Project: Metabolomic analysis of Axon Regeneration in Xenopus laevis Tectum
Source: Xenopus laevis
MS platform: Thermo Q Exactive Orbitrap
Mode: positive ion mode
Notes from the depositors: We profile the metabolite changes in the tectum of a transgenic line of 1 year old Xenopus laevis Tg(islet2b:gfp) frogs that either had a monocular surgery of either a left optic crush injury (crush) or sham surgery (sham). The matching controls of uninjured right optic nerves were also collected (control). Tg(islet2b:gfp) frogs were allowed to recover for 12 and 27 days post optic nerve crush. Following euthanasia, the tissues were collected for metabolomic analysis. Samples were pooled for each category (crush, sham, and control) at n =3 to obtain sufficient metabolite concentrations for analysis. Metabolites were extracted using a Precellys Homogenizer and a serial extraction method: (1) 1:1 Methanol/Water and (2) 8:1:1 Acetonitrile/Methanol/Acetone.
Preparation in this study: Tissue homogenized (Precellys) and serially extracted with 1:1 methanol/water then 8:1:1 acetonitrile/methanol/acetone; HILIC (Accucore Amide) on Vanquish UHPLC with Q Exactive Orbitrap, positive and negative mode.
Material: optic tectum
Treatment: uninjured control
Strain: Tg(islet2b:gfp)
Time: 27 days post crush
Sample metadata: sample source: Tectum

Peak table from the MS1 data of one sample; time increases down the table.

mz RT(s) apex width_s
97.0763 145 2.2e5 5
94.0654 145 2.1e5 6
625.3903 145 2.1e5 4
541.2602 145 2.1e5 4
242.2470 145 1.9e5 7
387.0859 145 1.9e5 4
434.2654 145 1.9e5 4
200.2003 145 1.9e5 5
129.1384 145 1.9e5 4
482.4036 145 1.8e5 4
148.0964 145 1.8e5 6
205.0789 145 1.8e5 6
550.3490 145 1.8e5 4
462.2966 145 1.8e5 4
347.1296 145 1.7e5 7
400.3045 145 1.7e5 6
155.1175 145 1.7e5 4
608.3835 145 1.7e5 6
560.4136 145 1.7e5 5
669.4160 145 1.7e5 4
439.2203 145 1.7e5 8
536.6112 145 1.6e5 4
119.0853 145 1.6e5 4
172.1692 145 1.6e5 5
421.3158 145 1.6e5 7
659.3512 145 1.6e5 5
316.3201 145 1.6e5 5
133.0758 145 1.6e5 8
328.3198 145 1.6e5 4
294.2785 145 1.6e5 5
550.6266 145 1.5e5 5
230.2472 145 1.5e5 4
405.0522 145 1.5e5 6
214.2159 145 1.5e5 6
90.9769 145 1.5e5 8
150.1273 145 1.4e5 5
405.2599 145 1.4e5 8
82.0530 145 1.4e5 8
156.0417 145 1.4e5 10
830.5008 145 1.4e5 4
280.1899 145 1.4e5 4
796.5391 145 1.3e5 5
116.1434 145 1.3e5 9
122.0963 145 1.3e5 6
389.2495 145 1.3e5 5
604.4399 145 1.3e5 6
222.1693 145 1.3e5 5
276.2680 145 1.3e5 4
193.1330 145 1.2e5 6
146.9799 145 1.2e5 7
425.2857 145 1.2e5 6
347.1665 145 1.2e5 5
677.3219 145 1.2e5 5
212.2002 145 1.2e5 6
110.0713 145 1.2e5 8
525.2865 145 1.2e5 6
474.2899 145 1.2e5 6
428.3357 145 1.2e5 6
106.0864 145 1.1e5 4
393.2844 145 1.1e5 12
391.1923 145 1.1e5 6
286.3094 145 1.1e5 4
155.1539 145 1.1e5 5
90.0917 145 1.1e5 5
340.3562 145 1.1e5 7
430.2631 145 1.1e5 4
169.1331 145 1.1e5 5
144.1379 145 1.0e5 6
117.1022 145 1.0e5 6
713.4419 145 1.0e5 6
140.0678 145 1.0e5 5
159.1124 145 1.0e5 6
437.2343 146 3.0e5 4
460.3100 146 1.2e5 5
262.2521 146 1.1e5 8
83.0607 151 5.7e5 7
132.0030 158 9.4e5 3
121.9743 158 7.6e5 6
374.3406 158 7.1e5 3
146.0185 158 6.8e5 7
685.3904 158 6.5e5 6
81.9883 158 5.9e5 6
91.0545 158 5.9e5 3
155.1441 158 5.9e5 3
90.9770 158 5.5e5 3
114.1107 158 4.9e5 3
136.0615 158 4.7e5 3
101.1076 158 4.6e5 3
94.0654 158 4.1e5 7
205.0789 158 4.0e5 3
571.2989 158 3.9e5 7
108.0809 158 3.9e5 3
172.9794 158 3.9e5 3
388.3926 158 3.7e5 8
387.0861 158 3.3e5 6
632.3024 158 3.2e5 7
240.9664 158 3.1e5 6
122.0964 158 3.0e5 3
174.1485 158 2.8e5 4
284.3167 158 2.6e5 7
425.2859 158 2.5e5 9
156.0417 158 2.4e5 6
284.3189 158 2.3e5 8
155.1539 158 2.3e5 8
258.3057 158 2.2e5 3
659.3516 158 2.2e5 3
165.1383 158 2.2e5 7
298.1851 158 2.0e5 9
328.3200 158 2.0e5 3
315.3076 158 1.8e5 4
743.4511 158 1.8e5 4
136.1118 158 1.8e5 3
480.2884 158 1.8e5 8
91.0536 158 1.7e5 4
141.1019 158 1.6e5 9
176.1389 158 1.5e5 6
190.1069 158 1.3e5 6
386.2372 158 1.3e5 7
372.0946 158 1.2e5 5
744.4446 158 1.2e5 4
254.1590 158 1.1e5 6
265.0841 158 1.1e5 7
257.2661 158 1.1e5 5
403.1921 158 1.1e5 4
119.0896 158 1.1e5 3
233.1742 158 1.0e5 9
284.3220 159 8.3e5 4
675.3250 159 6.6e5 7
483.2469 159 5.9e5 7
121.0162 159 4.7e5 6
554.3154 159 4.1e5 6
541.2606 159 4.0e5 9
416.2840 159 3.4e5 7
268.2109 159 2.9e5 8
494.3154 159 2.4e5 8
313.2920 159 2.2e5 9
300.3164 159 2.1e5 9
529.2697 159 2.0e5 10
538.3412 159 1.9e5 7
110.0713 159 1.9e5 7
703.3769 159 1.3e5 5
713.4417 159 1.3e5 4
347.1295 159 1.2e5 5
482.4033 159 1.1e5 6
430.2635 159 1.0e5 4
763.3772 160 2.6e5 6
90.0917 160 2.2e5 9
140.0678 160 1.8e5 6
285.3271 162 1.1e6 5
587.2729 162 1.1e6 4
366.2910 162 1.1e6 4
182.1898 162 1.1e6 4
522.3177 162 1.1e6 7
340.3926 162 1.1e6 4
437.2343 162 1.1e6 7
444.3305 162 1.0e6 4
331.2079 162 1.0e6 4
240.1798 162 1.0e6 4
698.4218 162 1.0e6 4
277.1041 162 1.0e6 6
509.2861 162 9.8e5 6
631.2991 162 9.7e5 9
242.1895 162 9.6e5 4
708.4873 162 9.3e5 7
302.2833 162 9.1e5 4
258.2783 162 9.1e5 4
537.3380 162 8.9e5 7
497.2342 162 8.9e5 6
338.2597 162 8.7e5 4
127.1228 162 8.6e5 4
354.4081 162 8.6e5 4
280.2991 162 8.4e5 6
97.0763 162 8.4e5 4
372.2580 162 8.4e5 4
195.1487 162 8.3e5 4
144.9818 162 8.2e5 6
330.3144 162 8.0e5 6
212.1486 162 7.9e5 4
114.1277 162 7.6e5 4
527.2730 162 7.6e5 7
299.3049 162 7.5e5 4
233.0779 162 7.5e5 4
478.2915 162 7.4e5 4
119.1178 162 7.4e5 6
564.3572 162 7.3e5 4
214.2523 162 7.2e5 4
719.3514 162 7.2e5 5
371.0911 162 7.1e5 5
195.1222 162 7.1e5 5
296.2422 162 7.0e5 4
271.2736 162 6.9e5 5
543.2469 162 6.8e5 7
449.2859 162 6.5e5 7
215.1248 162 6.4e5 9
158.1535 162 6.3e5 4
255.1559 162 6.2e5 6
254.2834 162 6.1e5 5
71.0820 162 6.1e5 4
336.2732 162 6.0e5 5
251.1846 162 5.9e5 4
272.2938 162 5.8e5 6
193.1331 162 5.8e5 4
481.2605 162 5.7e5 7
625.3901 162 5.5e5 4
218.1897 162 5.5e5 4
516.3878 162 5.3e5 4
200.2004 162 5.3e5 7
172.1691 162 5.3e5 6
742.4480 162 5.2e5 7
581.3642 162 5.1e5 7
729.4164 162 5.1e5 8
796.5391 162 5.0e5 4
155.1175 162 5.0e5 4
752.5134 162 5.0e5 7
465.2600 162 4.9e5 8
472.3616 162 4.8e5 4
260.2363 162 4.7e5 4
186.1847 162 4.7e5 6
214.2159 162 4.7e5 7
495.0888 162 4.7e5 3
316.3201 162 4.7e5 5
460.3100 162 4.6e5 4
633.2958 162 4.5e5 7
115.1230 162 4.5e5 8
146.9800 162 4.4e5 8
439.2207 162 4.4e5 6
615.3249 162 4.4e5 4
262.2521 162 4.4e5 4
272.2574 162 4.3e5 5
560.4141 162 4.3e5 5
174.1484 162 4.3e5 4
228.2316 162 4.1e5 8
242.2471 162 4.1e5 5
499.2207 162 4.1e5 6
677.3217 162 4.1e5 4
129.1384 162 3.9e5 9
400.3046 162 3.9e5 6
297.2972 162 3.9e5 7
376.3564 162 3.8e5 5
340.3201 162 3.8e5 6
434.2653 162 3.8e5 6
368.3510 162 3.7e5 12
239.1482 162 3.7e5 7
222.1692 162 3.7e5 5
280.1900 162 3.7e5 5
303.1405 162 3.7e5 6
334.2861 162 3.6e5 5
276.2681 162 3.5e5 5
786.4745 162 3.5e5 4
286.3094 162 3.5e5 4
116.1434 162 3.4e5 9
144.1379 162 3.4e5 6
576.4309 162 3.4e5 6
405.0521 162 3.4e5 6
148.0964 162 3.4e5 4
169.1695 162 3.4e5 7
160.1328 162 3.3e5 9
250.2006 162 3.3e5 4
150.1274 162 3.2e5 6
230.2472 162 3.2e5 6
405.2597 162 3.2e5 9
289.1402 162 3.2e5 4
128.1432 162 3.1e5 4
117.1022 162 3.1e5 8
238.2520 162 3.1e5 6
608.3831 162 3.1e5 7
159.1124 162 3.1e5 6
220.2052 162 3.0e5 5
340.3564 162 3.0e5 4
181.1330 162 3.0e5 4
506.3228 162 2.9e5 4
252.1434 162 2.9e5 8
773.4424 162 2.9e5 7
186.2211 162 2.9e5 4
200.2367 162 2.9e5 4
585.2867 162 2.9e5 10
280.2628 162 2.9e5 7
162.1273 162 2.8e5 9
686.3937 162 2.8e5 6
375.3437 162 2.8e5 5
319.1144 162 2.8e5 6
173.0780 162 2.8e5 6
82.0530 162 2.7e5 7
462.2965 162 2.7e5 4
88.0761 162 2.7e5 6
474.2899 162 2.7e5 5
389.2496 162 2.7e5 6
133.0758 162 2.7e5 6
550.3485 162 2.7e5 7
154.0719 162 2.7e5 6
391.1923 162 2.7e5 7
184.2055 162 2.6e5 3
428.3356 162 2.6e5 10
286.2730 162 2.6e5 6
119.0853 162 2.5e5 4
525.2864 162 2.5e5 9
202.1797 162 2.5e5 9
210.1330 162 2.5e5 6
569.3124 162 2.5e5 5
209.2006 162 2.5e5 4
176.1430 162 2.5e5 8
526.4296 162 2.4e5 6
342.2109 162 2.4e5 6
192.1377 162 2.4e5 4
259.1145 162 2.4e5 7
807.4031 162 2.4e5 7
138.0910 162 2.3e5 6
669.4161 162 2.3e5 7
206.1018 162 2.3e5 4
134.0961 162 2.3e5 10
212.2003 162 2.3e5 6
119.1259 162 2.3e5 3
240.2678 162 2.2e5 6
479.0940 162 2.2e5 8
342.1007 162 2.2e5 3
394.3223 162 2.2e5 3
504.3362 162 2.1e5 5
222.2210 162 2.1e5 4
190.1584 162 2.1e5 5
178.0719 162 2.1e5 5
285.3251 162 2.0e5 7
198.0971 162 2.0e5 6
291.2155 162 2.0e5 6
226.2522 162 2.0e5 8
604.4395 162 2.0e5 5
183.1488 162 1.9e5 8
106.0864 162 1.9e5 5
172.1327 162 1.9e5 8
652.4089 162 1.9e5 5
378.1969 162 1.8e5 5
283.1742 162 1.8e5 9
362.3040 162 1.8e5 9
129.1021 162 1.8e5 3
87.6981 162 1.6e5 5
87.7002 162 1.6e5 6
789.3161 162 1.5e5 7
354.2837 162 1.5e5 8
310.2212 162 1.5e5 9
79.9902 164 2.8e5 8
789.3041 164 1.0e5 10
87.0920 169 9.5e5 4
305.1558 169 9.0e5 4
156.1378 169 8.9e5 4
346.3090 169 7.9e5 4
263.0879 169 7.8e5 4
95.0606 169 7.7e5 4
576.4085 169 7.3e5 5
100.1122 169 7.1e5 4
69.0452 169 6.8e5 4
261.1299 169 6.4e5 4
217.1039 169 6.2e5 3
532.3824 169 6.2e5 5
620.4344 169 6.2e5 4
353.1439 169 6.1e5 4
273.1662 169 6.0e5 3
349.1819 169 5.5e5 4
228.2678 169 5.1e5 4
121.0161 169 5.0e5 5
326.3768 169 4.7e5 4
118.0861 169 4.6e5 3
409.1818 169 4.6e5 4
488.3562 169 4.5e5 4
318.2779 169 4.5e5 4
141.1382 169 4.4e5 3
365.1558 169 4.1e5 4
102.1278 169 3.9e5 3
553.3115 169 3.9e5 3
393.2078 169 3.9e5 4
597.3376 169 3.8e5 4
81.0451 169 3.8e5 3
296.2935 169 3.7e5 4
118.1225 169 3.7e5 4
453.2077 169 3.6e5 4
368.4236 169 3.6e5 4
203.1748 169 3.6e5 4
566.3434 169 3.5e5 4
312.2884 169 3.4e5 3
348.3247 169 3.4e5 4
641.3635 169 3.4e5 5
493.3116 169 3.3e5 4
313.3199 169 3.1e5 4
314.3040 169 3.1e5 3
321.1297 169 3.1e5 5
103.0948 169 3.0e5 5
313.1972 169 3.0e5 4
115.1229 169 3.0e5 4
631.2985 169 3.0e5 4
277.1130 169 3.0e5 4
270.3145 169 2.9e5 4
242.2833 169 2.9e5 4
587.2724 169 2.9e5 5
285.2890 169 2.8e5 3
366.2908 169 2.8e5 4
708.4867 169 2.6e5 5
342.3353 169 2.6e5 6
675.3246 169 2.6e5 7
81.9882 169 2.5e5 7
698.4217 169 2.5e5 4
123.0789 169 2.5e5 3
285.3269 169 2.5e5 4
